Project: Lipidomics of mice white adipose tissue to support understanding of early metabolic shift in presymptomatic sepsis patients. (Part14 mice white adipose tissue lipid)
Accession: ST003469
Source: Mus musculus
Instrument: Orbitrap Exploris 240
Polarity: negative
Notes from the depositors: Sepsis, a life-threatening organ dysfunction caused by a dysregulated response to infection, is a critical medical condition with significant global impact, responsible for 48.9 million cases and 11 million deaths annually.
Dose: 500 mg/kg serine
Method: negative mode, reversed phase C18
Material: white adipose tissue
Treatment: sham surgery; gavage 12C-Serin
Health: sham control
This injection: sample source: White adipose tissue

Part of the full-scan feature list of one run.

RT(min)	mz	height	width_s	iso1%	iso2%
10.97	743.139	3.5e5	9	67	60
10.97	772.502	1.7e5	12	-	-
10.97	802.126	9.7e4	7	62	-
10.98	780.336	8.0e5	14	43	19
10.98	773.499	7.4e5	11	45	14
10.98	722.502	2.2e5	11	47	15
10.98	1132.133	1.9e5	9	106	64
10.98	695.483	1.8e5	11	60	42
10.98	1131.133	1.7e5	9	-	-
10.98	801.344	1.7e5	14	36	26
10.98	891.176	1.5e5	7	83	-
10.98	801.126	1.1e5	9	-	-
10.98	1030.250	9.4e4	8	-	-
10.98	784.374	8.7e4	12	42	-
10.99	704.515	4.6e5	9	-	-
10.99	239.949	3.2e5	19	-	-
10.99	744.545	2.5e5	11	-	-
10.99	820.348	1.8e5	14	68	97
10.99	830.376	1.7e5	14	-	-
10.99	800.350	1.0e5	14	-	-
11.00	777.473	4.8e5	11	53	-
11.00	953.122	2.4e5	10	84	84
11.00	346.018	1.1e5	16	-	-
11.00	227.894	1.0e5	20	-	-
11.01	1026.162	4.4e5	11	89	56
11.01	1025.162	4.0e5	11	-	-
11.01	225.897	3.0e5	63	-	-
11.01	299.002	2.4e5	45	-	-
11.01	796.398	1.8e5	12	51	41
11.02	1071.167	2.6e5	9	96	86
11.02	810.526	2.2e5	11	60	-
11.02	790.367	2.0e5	12	37	-
11.02	271.921	1.5e5	19	-	-
11.02	872.497	1.4e5	10	56	-
11.02	252.997	1.0e5	20	-	-
11.02	940.483	9.7e4	9	54	-
11.03	229.874	2.4e5	41	-	-
11.03	831.379	9.8e4	13	-	-
11.04	215.868	6.1e5	117	-	-
11.04	217.866	3.8e5	142	-	-
11.04	229.920	3.4e5	146	-	-
11.04	231.917	2.2e5	148	-	-
11.04	255.822	2.0e5	148	-	-
11.04	263.889	2.0e5	148	-	-
11.04	308.908	1.3e5	104	-	-
11.04	1139.153	1.1e5	11	91	96
11.04	856.606	1.1e5	12	-	-
11.04	241.946	9.9e4	16	-	-
11.05	219.845	8.1e5	149	-	-
11.05	799.347	2.0e5	15	-	-
11.08	750.544	1.2e5	11	58	-
11.13	774.544	1.6e5	12	54	18
11.23	1198.030	1.6e5	13	78	67
11.24	1196.031	9.9e4	13	106	-
11.37	209.834	2.3e5	144	-	-
11.43	1002.099	9.8e4	11	88	68
11.44	978.017	4.4e5	10	66	64
11.44	976.019	2.8e5	11	76	-
11.44	221.889	1.7e5	125	-	-
11.46	996.077	7.6e5	9	74	93
11.46	1006.105	2.6e5	7	69	82
11.46	352.853	1.9e5	3	-	-
11.46	1010.127	1.8e5	9	81	106
11.46	1115.141	1.4e5	3	-	-
11.46	313.968	1.3e5	145	-	-
11.46	231.931	1.1e5	22	-	-
11.46	361.889	1.0e5	2	-	-
11.46	949.158	8.8e4	9	79	73
11.47	977.152	4.3e5	10	79	68
11.48	743.139	4.0e5	11	-	-
11.48	744.139	3.2e5	11	76	44
11.52	305.936	1.4e5	123	-	-
11.52	242.898	1.1e5	92	-	-
11.52	225.798	9.9e4	4	-	-
11.52	212.911	9.8e4	4	-	-
11.63	228.846	8.7e4	90	-	-
11.67	212.911	9.7e4	4	-	-
11.69	207.837	6.8e5	144	-	-
11.71	303.939	2.1e5	123	-	-
11.80	700.528	3.8e5	12	42	-
11.80	844.606	1.2e5	11	46	-
11.81	1029.159	9.3e4	15	44	23
11.86	1198.030	1.0e5	14	81	-
11.87	1025.161	2.5e5	18	102	-
11.87	1028.160	1.5e5	16	-	-
12.02	750.544	3.6e5	12	50	13
12.03	205.840	6.4e5	146	-	-
12.11	803.628	2.4e5	13	55	14
12.12	700.310	1.1e5	11	46	101
12.14	1090.060	1.3e5	11	-	-
12.14	1127.168	1.1e5	11	96	78
12.16	1011.200	3.8e5	10	90	82
12.16	1102.088	2.4e5	11	59	49
12.16	1092.058	2.1e5	9	65	63
12.16	965.195	1.2e5	15	80	85
12.16	1028.189	1.1e5	6	93	87
12.16	1080.195	1.1e5	11	107	58
12.16	1003.169	1.0e5	11	58	51
12.16	893.155	8.8e4	12	-	-
12.16	1001.171	8.8e4	11	80	-
